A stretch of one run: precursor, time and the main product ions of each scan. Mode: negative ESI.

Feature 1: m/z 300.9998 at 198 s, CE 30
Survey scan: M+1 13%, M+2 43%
<peaks>
(83.0176,286)
(86.9001,356)
(142.0366,342)
(149.0138,366)
(301.0020,999)
</peaks>

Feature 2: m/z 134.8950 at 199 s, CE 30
<peaks>
(91.1027,64)
(134.8952,999)
</peaks>

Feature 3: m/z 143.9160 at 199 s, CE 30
<peaks>
(99.9261,999)
(143.9161,282)
</peaks>

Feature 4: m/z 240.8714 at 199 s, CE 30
<peaks>
(54.3447,134)
(99.6678,142)
(127.5262,148)
(240.8716,999)
</peaks>

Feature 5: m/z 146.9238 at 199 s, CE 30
<peaks>
(44.9984,765)
(72.9899,274)
(102.9342,369)
(111.0096,287)
(118.9669,999)
(130.9395,409)
</peaks>

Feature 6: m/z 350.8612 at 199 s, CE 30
<peaks>
(60.0481,832)
(90.1249,890)
(124.6353,943)
(255.1139,999)
</peaks>

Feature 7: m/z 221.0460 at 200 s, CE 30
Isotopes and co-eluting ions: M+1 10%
<peaks>
(95.3469,284)
(190.9989,577)
(206.0232,999)
</peaks>

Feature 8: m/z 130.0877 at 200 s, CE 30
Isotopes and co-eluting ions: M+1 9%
<peaks>
(100.9631,125)
(130.0876,999)
</peaks>

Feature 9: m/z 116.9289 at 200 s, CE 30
<peaks>
(73.0298,19)
(99.9260,23)
(116.9289,999)
</peaks>

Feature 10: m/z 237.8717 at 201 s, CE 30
<peaks>
(60.4071,198)
(65.8527,176)
(237.8728,999)
</peaks>

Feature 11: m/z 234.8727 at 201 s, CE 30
<peaks>
(59.2817,174)
(107.7312,190)
(118.9369,176)
(234.8723,999)
</peaks>

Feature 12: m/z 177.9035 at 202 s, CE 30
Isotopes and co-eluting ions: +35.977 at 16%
<peaks>
(40.9893,377)
(42.0504,336)
(42.9987,385)
(59.9199,485)
(177.9039,999)
</peaks>

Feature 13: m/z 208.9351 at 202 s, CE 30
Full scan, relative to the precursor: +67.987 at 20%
<peaks>
(48.2023,924)
(51.7743,768)
(62.4403,756)
(84.0131,999)
(140.7573,932)
</peaks>

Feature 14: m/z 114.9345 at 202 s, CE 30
<peaks>
(44.7220,88)
(44.7950,86)
(45.4550,89)
(54.2396,85)
(114.9344,999)
</peaks>

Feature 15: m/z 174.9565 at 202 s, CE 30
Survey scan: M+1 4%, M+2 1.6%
<peaks>
(44.9984,210)
(118.9665,79)
(146.9616,999)
(174.9564,83)
</peaks>

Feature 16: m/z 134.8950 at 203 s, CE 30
<peaks>
(58.3048,57)
(67.7665,58)
(95.9070,61)
(127.7389,53)
(134.8952,999)
</peaks>

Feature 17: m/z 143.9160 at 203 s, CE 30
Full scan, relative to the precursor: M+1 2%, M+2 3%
<peaks>
(99.9261,999)
(143.9160,295)
</peaks>

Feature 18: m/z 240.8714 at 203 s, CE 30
<peaks>
(54.8160,204)
(105.3883,167)
(126.4318,208)
(149.0339,183)
(149.0900,193)
(240.8705,999)
</peaks>

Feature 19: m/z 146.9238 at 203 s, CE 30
<peaks>
(43.0053,317)
(44.9983,408)
(54.0770,320)
(102.9345,712)
(118.9667,999)
</peaks>

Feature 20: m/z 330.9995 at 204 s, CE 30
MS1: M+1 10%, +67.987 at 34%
<peaks>
(57.3401,835)
(72.1369,782)
(92.2407,883)
(114.3789,999)
(138.2100,757)
(144.3484,761)
(160.4435,778)
(171.4858,779)
(175.1164,907)
(236.9355,878)
</peaks>

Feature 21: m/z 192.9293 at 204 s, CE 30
<peaks>
(99.0330,157)
(102.9342,156)
(174.9016,999)
</peaks>

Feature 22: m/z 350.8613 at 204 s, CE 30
<peaks>
(55.2195,618)
(66.7083,599)
(74.0687,665)
(86.8351,616)
(106.2018,568)
(106.2982,681)
(116.9288,999)
(134.3991,516)
</peaks>

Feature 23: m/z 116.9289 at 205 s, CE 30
<peaks>
(73.0298,18)
(99.9261,20)
(116.9289,999)
</peaks>

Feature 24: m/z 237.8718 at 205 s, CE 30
<peaks>
(68.4371,230)
(76.2896,256)
(95.1633,251)
(100.5502,236)
(109.4432,245)
(125.4391,223)
(237.8722,999)
</peaks>

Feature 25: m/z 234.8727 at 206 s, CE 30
<peaks>
(85.1883,244)
(140.1075,208)
(234.8730,999)
</peaks>

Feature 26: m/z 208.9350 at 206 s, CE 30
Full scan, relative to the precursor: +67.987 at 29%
<peaks>
(94.6763,782)
(95.9630,999)
(152.3553,941)
</peaks>

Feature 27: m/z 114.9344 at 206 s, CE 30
<peaks>
(45.5128,105)
(45.7043,114)
(47.8389,128)
(51.2404,119)
(56.9404,114)
(63.7850,122)
(80.0356,104)
(114.9347,999)
</peaks>

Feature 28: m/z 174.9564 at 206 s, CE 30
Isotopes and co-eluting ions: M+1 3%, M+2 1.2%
<peaks>
(44.9983,220)
(118.9666,98)
(146.9616,999)
(174.9567,77)
</peaks>

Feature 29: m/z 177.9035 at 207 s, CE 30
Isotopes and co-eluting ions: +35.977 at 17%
<peaks>
(43.0170,375)
(44.6019,358)
(51.6330,407)
(76.3189,447)
(93.4981,387)
(97.7769,381)
(100.9697,414)
(104.1806,398)
(177.9035,999)
</peaks>

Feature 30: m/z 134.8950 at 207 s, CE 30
<peaks>
(51.0809,46)
(134.8951,999)
</peaks>

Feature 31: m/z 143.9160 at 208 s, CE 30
<peaks>
(99.9261,999)
(143.9161,254)
</peaks>

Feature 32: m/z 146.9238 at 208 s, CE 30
<peaks>
(44.9984,633)
(102.9342,584)
(108.0670,291)
(118.9665,999)
</peaks>

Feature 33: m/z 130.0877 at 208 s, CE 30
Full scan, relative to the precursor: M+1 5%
<peaks>
(40.6781,117)
(130.0876,999)
</peaks>

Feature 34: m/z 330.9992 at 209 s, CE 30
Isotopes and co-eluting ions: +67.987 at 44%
<peaks>
(84.2904,825)
(99.7732,957)
(140.5408,812)
(156.6525,999)
(186.6223,965)
(266.9345,863)
(271.1730,888)
</peaks>

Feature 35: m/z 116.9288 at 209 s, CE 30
<peaks>
(73.0297,19)
(99.9260,18)
(116.9289,999)
</peaks>

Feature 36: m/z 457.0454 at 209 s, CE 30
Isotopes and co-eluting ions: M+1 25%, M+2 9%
<peaks>
(77.9439,243)
(79.4499,210)
(116.9291,999)
(121.4280,211)
(130.2626,237)
(144.6802,246)
(233.2754,206)
</peaks>

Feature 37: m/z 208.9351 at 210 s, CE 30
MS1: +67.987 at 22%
<peaks>
(48.0247,946)
(75.6807,947)
(91.0552,987)
(95.3038,923)
(116.4027,894)
(149.1272,999)
</peaks>

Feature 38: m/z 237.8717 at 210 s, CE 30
<peaks>
(54.2463,160)
(58.4795,163)
(63.5533,193)
(84.6518,175)
(237.8721,999)
</peaks>

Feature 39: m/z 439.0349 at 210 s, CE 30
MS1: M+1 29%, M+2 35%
<peaks>
(110.3003,823)
(131.0190,768)
(163.3228,999)
(163.3643,769)
</peaks>

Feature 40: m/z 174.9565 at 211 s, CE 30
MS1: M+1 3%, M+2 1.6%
<peaks>
(44.9983,214)
(112.0487,41)
(118.9665,66)
(130.0593,45)
(146.9616,999)
(174.9565,89)
</peaks>

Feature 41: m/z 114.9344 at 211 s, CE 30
<peaks>
(41.6074,97)
(41.8017,96)
(50.8503,98)
(65.3437,111)
(65.6313,98)
(99.2828,100)
(111.7995,93)
(114.9345,999)
</peaks>

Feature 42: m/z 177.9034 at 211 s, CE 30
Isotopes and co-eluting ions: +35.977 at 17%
<peaks>
(42.1731,290)
(43.8406,347)
(53.8034,318)
(122.5428,330)
(123.0210,373)
(128.6646,360)
(134.0615,298)
(177.9040,999)
</peaks>

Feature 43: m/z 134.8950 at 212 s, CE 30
<peaks>
(71.5998,45)
(81.0946,47)
(93.7999,54)
(134.8952,999)
</peaks>

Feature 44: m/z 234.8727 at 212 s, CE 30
<peaks>
(53.4588,459)
(94.4576,410)
(218.2812,453)
(234.8723,999)
</peaks>

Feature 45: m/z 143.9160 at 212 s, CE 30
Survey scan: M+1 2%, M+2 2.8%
<peaks>
(99.9261,999)
(143.9161,282)
</peaks>

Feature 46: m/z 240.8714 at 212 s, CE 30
<peaks>
(79.0646,197)
(207.7609,218)
(222.8616,271)
(240.8718,999)
</peaks>

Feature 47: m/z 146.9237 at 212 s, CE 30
<peaks>
(52.3825,278)
(55.8072,327)
(102.9339,885)
(118.9670,999)
</peaks>

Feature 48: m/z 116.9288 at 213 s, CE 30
<peaks>
(73.0298,16)
(99.9261,20)
(116.9289,999)
</peaks>

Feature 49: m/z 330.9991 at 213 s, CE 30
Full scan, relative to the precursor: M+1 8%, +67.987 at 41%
<peaks>
(57.3329,868)
(89.5556,812)
(94.2660,773)
(96.4622,999)
(105.3818,754)
(111.4115,808)
(116.7020,822)
(173.9906,846)
</peaks>

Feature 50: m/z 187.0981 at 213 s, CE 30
<peaks>
(109.8531,777)
(125.0979,999)
(143.0730,787)
(187.0959,798)
</peaks>

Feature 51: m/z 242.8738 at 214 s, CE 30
<peaks>
(54.0936,347)
(76.8582,305)
(86.6814,310)
(180.4023,303)
(242.8732,999)
</peaks>

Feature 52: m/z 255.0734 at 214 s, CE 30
<peaks>
(73.7209,842)
(152.1578,999)
</peaks>

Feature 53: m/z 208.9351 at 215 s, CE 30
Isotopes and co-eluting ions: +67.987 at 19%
<peaks>
(48.6813,878)
(55.0215,923)
(56.3462,920)
(57.0862,981)
(68.5095,967)
(77.4910,901)
(85.6207,862)
(85.6272,966)
(144.7117,999)
</peaks>

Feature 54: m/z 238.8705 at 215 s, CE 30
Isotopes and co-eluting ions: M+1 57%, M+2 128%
<peaks>
(116.9298,278)
(143.0747,189)
(194.9074,232)
(238.8713,999)
</peaks>

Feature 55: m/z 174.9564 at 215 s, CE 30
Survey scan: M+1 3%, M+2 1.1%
<peaks>
(44.9983,223)
(118.9667,89)
(130.0597,46)
(146.9616,999)
(174.9563,88)
</peaks>

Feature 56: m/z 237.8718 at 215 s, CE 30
<peaks>
(66.7377,251)
(70.3263,257)
(78.5406,282)
(149.1364,322)
(227.4165,238)
(237.8727,999)
</peaks>

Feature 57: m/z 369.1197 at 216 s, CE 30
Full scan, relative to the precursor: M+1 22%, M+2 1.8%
<peaks>
(85.5797,900)
(88.2783,891)
(90.7719,999)
(309.6403,932)
</peaks>

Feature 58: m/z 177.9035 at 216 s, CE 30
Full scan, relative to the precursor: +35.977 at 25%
<peaks>
(111.9940,291)
(134.0611,419)
(139.9247,280)
(140.1419,309)
(177.9030,999)
</peaks>

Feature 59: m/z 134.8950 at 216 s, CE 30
<peaks>
(45.0353,8)
(61.9744,8)
(134.8951,999)
</peaks>

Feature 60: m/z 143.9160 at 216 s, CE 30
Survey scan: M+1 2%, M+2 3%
<peaks>
(99.9261,999)
(143.9160,285)
</peaks>

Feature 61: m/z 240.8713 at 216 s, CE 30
<peaks>
(98.2968,188)
(123.8175,172)
(208.9241,210)
(240.8708,999)
</peaks>

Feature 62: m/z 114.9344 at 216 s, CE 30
<peaks>
(42.7310,78)
(42.7862,81)
(114.9344,999)
</peaks>

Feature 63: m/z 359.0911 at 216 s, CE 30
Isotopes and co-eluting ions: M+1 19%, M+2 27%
<peaks>
(65.7158,999)
(116.5460,946)
</peaks>

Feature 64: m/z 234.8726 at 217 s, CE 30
<peaks>
(60.5121,285)
(76.7601,245)
(147.3489,263)
(147.5871,274)
(148.9202,289)
(234.8733,999)
</peaks>

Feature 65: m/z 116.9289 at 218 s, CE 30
<peaks>
(73.0298,14)
(99.9261,20)
(116.9289,999)
</peaks>

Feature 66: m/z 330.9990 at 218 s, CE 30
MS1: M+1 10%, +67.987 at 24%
<peaks>
(93.7579,979)
(100.2679,999)
</peaks>

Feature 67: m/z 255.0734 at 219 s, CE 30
<peaks>
(80.5547,953)
(131.9313,885)
(161.4674,999)
(203.3284,935)
</peaks>

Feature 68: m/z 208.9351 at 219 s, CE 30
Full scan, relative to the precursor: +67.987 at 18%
<peaks>
(74.7786,937)
(92.8083,999)
(130.6990,874)
</peaks>

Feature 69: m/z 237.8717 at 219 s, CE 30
<peaks>
(60.2384,702)
(61.4334,636)
(194.9066,999)
(237.8725,811)
</peaks>

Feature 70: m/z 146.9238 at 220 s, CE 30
<peaks>
(44.9984,756)
(102.9338,674)
(118.9667,999)
</peaks>

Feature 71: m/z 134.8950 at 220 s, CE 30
<peaks>
(54.9390,8)
(64.0137,7)
(92.0260,7)
(134.8951,999)
</peaks>

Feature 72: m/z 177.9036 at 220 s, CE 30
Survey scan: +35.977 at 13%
<peaks>
(59.7121,194)
(60.6490,195)
(67.7826,193)
(78.2083,201)
(82.8306,221)
(98.8451,239)
(103.4995,204)
(119.2501,195)
(177.9033,999)
</peaks>

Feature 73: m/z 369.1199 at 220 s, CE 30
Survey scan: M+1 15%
<peaks>
(50.5258,921)
(51.7908,722)
(52.3292,814)
(57.0454,920)
(59.8613,714)
(60.3643,999)
(116.5565,890)
(131.6840,733)
(205.4863,894)
(256.5962,926)
</peaks>

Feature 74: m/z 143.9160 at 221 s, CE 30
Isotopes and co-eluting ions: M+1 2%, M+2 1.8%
<peaks>
(99.9261,999)
(143.9162,297)
</peaks>

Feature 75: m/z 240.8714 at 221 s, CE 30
<peaks>
(50.6291,171)
(71.6152,175)
(77.2012,180)
(77.5240,180)
(81.2273,165)
(124.0013,176)
(173.6518,165)
(223.4430,183)
(240.8718,999)
</peaks>

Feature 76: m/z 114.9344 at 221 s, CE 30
<peaks>
(47.9011,76)
(48.8216,76)
(55.0528,77)
(65.6255,76)
(93.2513,71)
(114.9345,999)
</peaks>

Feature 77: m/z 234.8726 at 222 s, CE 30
<peaks>
(59.6726,382)
(138.0345,406)
(234.8726,999)
</peaks>

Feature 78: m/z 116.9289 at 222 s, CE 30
<peaks>
(73.0297,14)
(99.9260,21)
(116.9289,999)
</peaks>

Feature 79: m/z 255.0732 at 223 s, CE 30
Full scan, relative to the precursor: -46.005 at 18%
<peaks>
(56.4679,909)
(69.5409,999)
(79.4757,799)
(148.9629,958)
</peaks>

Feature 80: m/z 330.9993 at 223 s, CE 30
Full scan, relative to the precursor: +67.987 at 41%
<peaks>
(97.5347,844)
(98.6193,808)
(111.9586,787)
(136.8431,792)
(219.8893,807)
(252.3707,716)
(259.6798,999)
</peaks>

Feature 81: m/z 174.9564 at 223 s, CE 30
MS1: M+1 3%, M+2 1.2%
<peaks>
(44.9983,220)
(118.9667,87)
(130.0593,49)
(146.9616,999)
(174.9566,86)
</peaks>

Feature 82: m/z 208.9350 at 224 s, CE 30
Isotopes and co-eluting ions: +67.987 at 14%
<peaks>
(49.0372,879)
(65.5955,959)
(71.3756,892)
(75.4720,945)
(92.7517,979)
(101.5410,999)
</peaks>

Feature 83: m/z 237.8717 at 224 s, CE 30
<peaks>
(55.1056,218)
(80.7570,267)
(88.3670,233)
(237.8720,999)
</peaks>

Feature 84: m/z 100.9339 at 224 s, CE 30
<peaks>
(57.0348,267)
(73.0298,853)
(97.9855,127)
(100.9338,999)
</peaks>

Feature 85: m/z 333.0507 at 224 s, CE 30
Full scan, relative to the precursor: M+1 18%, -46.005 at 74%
<peaks>
(51.4845,935)
(54.3699,689)
(144.2405,675)
(154.9485,999)
(212.3235,857)
(237.3221,716)
</peaks>

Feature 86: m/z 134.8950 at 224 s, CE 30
<peaks>
(134.0476,89)
(134.8665,29)
(134.8951,999)
(135.0206,6)
(135.0315,40)
(135.0456,25)
</peaks>

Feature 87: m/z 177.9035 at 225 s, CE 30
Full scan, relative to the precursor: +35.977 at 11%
<peaks>
(42.0219,326)
(59.0790,289)
(112.9850,313)
(177.9034,999)
</peaks>

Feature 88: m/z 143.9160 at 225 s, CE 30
<peaks>
(99.9261,999)
(143.9160,284)
</peaks>

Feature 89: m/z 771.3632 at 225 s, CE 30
<peaks>
(103.5576,803)
(119.2474,778)
(244.9742,999)
(384.8311,996)
(681.6760,781)
</peaks>

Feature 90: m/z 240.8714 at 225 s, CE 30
<peaks>
(59.7271,243)
(72.4764,183)
(73.2977,201)
(81.6288,211)
(240.8707,999)
</peaks>

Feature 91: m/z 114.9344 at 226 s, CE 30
<peaks>
(46.2795,87)
(52.4588,87)
(71.2840,93)
(72.9922,93)
(94.8152,99)
(101.1669,83)
(102.9894,88)
(114.9343,999)
</peaks>

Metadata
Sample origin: Staphylococcus xylosus
MS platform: Thermo Orbitrap Exploris 120
Study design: Psychrophilic and thermophilic bacterial isolates from raw cow milk were re-inoculated into sterilized milk to profile their metabolites. The study asks how the two groups differ in metabolic signatures relevant to milk spoilage and safety. Each isolate has one run per ion mode.
Run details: treatment: psychrophilic isolate inoculated, 6.5 C for 10 days; group: psychrophile; material: sterilized milk culture; method: negative ion mode; strain: isolate E63
Study: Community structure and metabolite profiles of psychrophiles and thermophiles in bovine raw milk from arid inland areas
